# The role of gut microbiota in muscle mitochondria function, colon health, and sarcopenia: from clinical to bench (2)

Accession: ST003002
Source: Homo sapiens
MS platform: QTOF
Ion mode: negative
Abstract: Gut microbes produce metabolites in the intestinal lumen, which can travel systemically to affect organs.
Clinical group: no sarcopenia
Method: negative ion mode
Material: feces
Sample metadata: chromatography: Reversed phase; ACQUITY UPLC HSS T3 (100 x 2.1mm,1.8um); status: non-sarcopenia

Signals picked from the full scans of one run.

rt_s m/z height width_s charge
257 165.041 1.6e3 2 -
260 165.072 1.6e4 3 1
260 121.082 1.3e4 3 1
260 293.102 1.7e3 3 -
263 475.232 4.4e3 3 1
264 157.087 4.6e3 4 1
264 361.128 2.8e3 3 1
264 150.002 1.9e3 3 -
265 235.000 2.2e4 3 1
265 278.990 1.6e4 3 1
265 174.997 3.8e3 3 1
265 187.098 5.5e3 3 -
267 347.186 2.0e3 3 1
268 317.102 1.7e3 3 1
268 315.087 2.1e3 3 -
269 489.212 2.0e3 3 1
269 235.139 5.0e3 3 1
270 329.102 1.8e3 4 1
270 121.029 3.8e3 3 -
273 319.191 8.3e4 3 1
273 355.167 3.3e3 3 1
273 639.388 1.6e3 2 1
273 480.032 6.1e3 3 1
273 410.159 1.7e3 2 -
273 484.026 1.5e3 3 1
276 352.176 3.1e3 3 1
277 91.056 1.1e4 3 1
277 317.150 6.3e3 3 1
277 159.103 4.1e3 24 -
279 315.086 1.9e3 4 -
279 367.129 2.1e3 3 1
279 365.114 1.9e3 3 1
281 267.160 2.3e3 3 1
281 257.129 1.4e3 6 -
282 297.097 1.9e3 3 -
283 283.118 4.5e3 5 1
284 243.123 1.9e3 3 -
284 321.206 2.8e3 4 1
285 589.303 1.1e5 4 1
285 652.297 1.0e4 4 1
